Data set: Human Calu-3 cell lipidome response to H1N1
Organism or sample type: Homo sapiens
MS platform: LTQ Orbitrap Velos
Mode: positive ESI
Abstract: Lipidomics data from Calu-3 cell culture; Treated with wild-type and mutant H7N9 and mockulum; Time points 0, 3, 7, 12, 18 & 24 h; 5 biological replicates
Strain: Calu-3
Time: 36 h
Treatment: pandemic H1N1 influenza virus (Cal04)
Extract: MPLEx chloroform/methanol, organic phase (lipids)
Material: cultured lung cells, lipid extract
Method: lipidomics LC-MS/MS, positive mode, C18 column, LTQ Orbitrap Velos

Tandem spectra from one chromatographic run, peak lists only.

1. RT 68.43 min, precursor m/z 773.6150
184.048 100
185.019 10
359.396 10
365.205 8
419.480 7
471.651 7
474.377 7
503.349 17
516.561 10
517.319 11
519.517 8
521.233 18
537.557 16
544.593 12
545.486 8
573.480 8
576.692 10
730.872 20
745.272 21
755.620 39
756.648 23
757.787 52

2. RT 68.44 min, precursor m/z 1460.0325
606.362 17
607.678 31
762.949 18
851.138 26
852.562 76
853.840 100
854.581 55
855.605 42
857.452 17
871.493 19
879.831 46
880.717 82
881.606 34
882.645 50
883.442 30
897.874 16
1197.821 19
1314.260 21
1399.297 33
1441.510 29
1442.389 31
1450.820 30

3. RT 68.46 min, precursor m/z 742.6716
95.084 3
97.100 2
109.100 2
146.979 6
184.070 100
211.204 1
240.238 2
467.401 6
468.405 15
469.409 15
495.432 4
496.436 15
497.439 18
523.465 2
524.466 8
525.471 11
537.515 9
552.497 3
553.502 5
559.500 3
601.507 2
683.488 29

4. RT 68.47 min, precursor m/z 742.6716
184.025 7
440.482 2
441.399 2
467.466 35
468.468 92
469.441 78
495.481 33
496.463 100
497.483 97
523.518 21
524.495 67
525.508 82
551.542 8
552.532 34
553.539 46
554.187 2
601.593 9
682.601 3
683.504 26
723.930 2
724.754 3
742.682 9

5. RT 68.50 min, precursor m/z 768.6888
184.011 10
467.456 38
468.447 98
469.463 83
493.465 18
494.449 46
495.492 67
496.478 51
497.486 51
521.493 23
522.497 72
523.542 88
549.494 16
550.564 67
551.616 100
577.616 8
578.538 35
579.575 72
627.564 17
709.582 63
750.750 8
751.726 55

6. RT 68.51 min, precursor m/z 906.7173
184.053 54
283.309 10
343.840 16
470.444 9
572.624 12
620.736 12
623.692 10
625.822 9
649.698 43
701.699 8
714.753 11
725.246 15
792.579 15
794.784 18
813.797 11
846.692 28
847.735 100
887.831 28
888.925 16
889.717 14
893.132 13
894.618 7

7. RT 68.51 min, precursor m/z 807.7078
93.067 2
95.084 4
118.839 2
120.965 2
146.980 30
149.129 3
184.070 100
224.087 2
237.740 3
264.263 2
283.262 3
324.698 2
373.235 2
471.949 3
562.963 2
603.524 9
625.504 17
633.642 2
749.494 5
765.561 4
791.240 2

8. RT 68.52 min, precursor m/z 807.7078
524.675 22
525.545 14
526.554 16
527.455 25
555.540 51
569.576 25
583.694 24
597.446 16
628.716 16
637.637 21
646.828 21
681.821 17
684.795 51
710.737 20
723.490 17
730.840 21
749.607 100
765.724 43
790.733 69
791.547 24
793.245 19
804.639 16

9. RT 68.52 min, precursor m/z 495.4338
93.069 2
95.084 100
96.087 2
97.100 16
99.079 1
109.100 66
111.115 6
121.099 2
123.115 24
135.115 1
137.130 9
151.146 3
155.140 1
165.161 3
183.171 8
193.192 1
211.202 5
239.232 2
327.073 18
383.135 28
439.197 21
495.429 10

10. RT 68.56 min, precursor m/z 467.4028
95.084 98
97.100 15
99.079 1
109.100 50
111.115 6
123.115 21
125.131 2
127.110 2
137.130 22
151.146 3
155.141 42
165.162 5
183.171 9
193.192 1
211.203 7
221.223 2
239.233 12
467.402 100

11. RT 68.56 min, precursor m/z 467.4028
97.111 4
109.037 22
111.125 8
123.077 12
125.136 5
137.036 23
139.126 2
151.171 6
155.098 87
165.186 8
183.163 39
193.190 5
211.162 40
221.184 14
239.282 100
240.171 2
257.253 3
265.847 2
267.244 6
295.259 4
425.269 2
449.296 6

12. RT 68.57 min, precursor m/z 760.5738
184.106 100
313.023 6
339.027 6
353.038 9
381.101 7
437.348 8
480.519 7
503.589 6
509.343 9
551.314 14
559.804 8
565.228 8
587.445 13
588.294 14
619.661 10
672.699 7
705.522 7
716.828 13
734.242 7
742.795 19
743.847 21
755.367 6
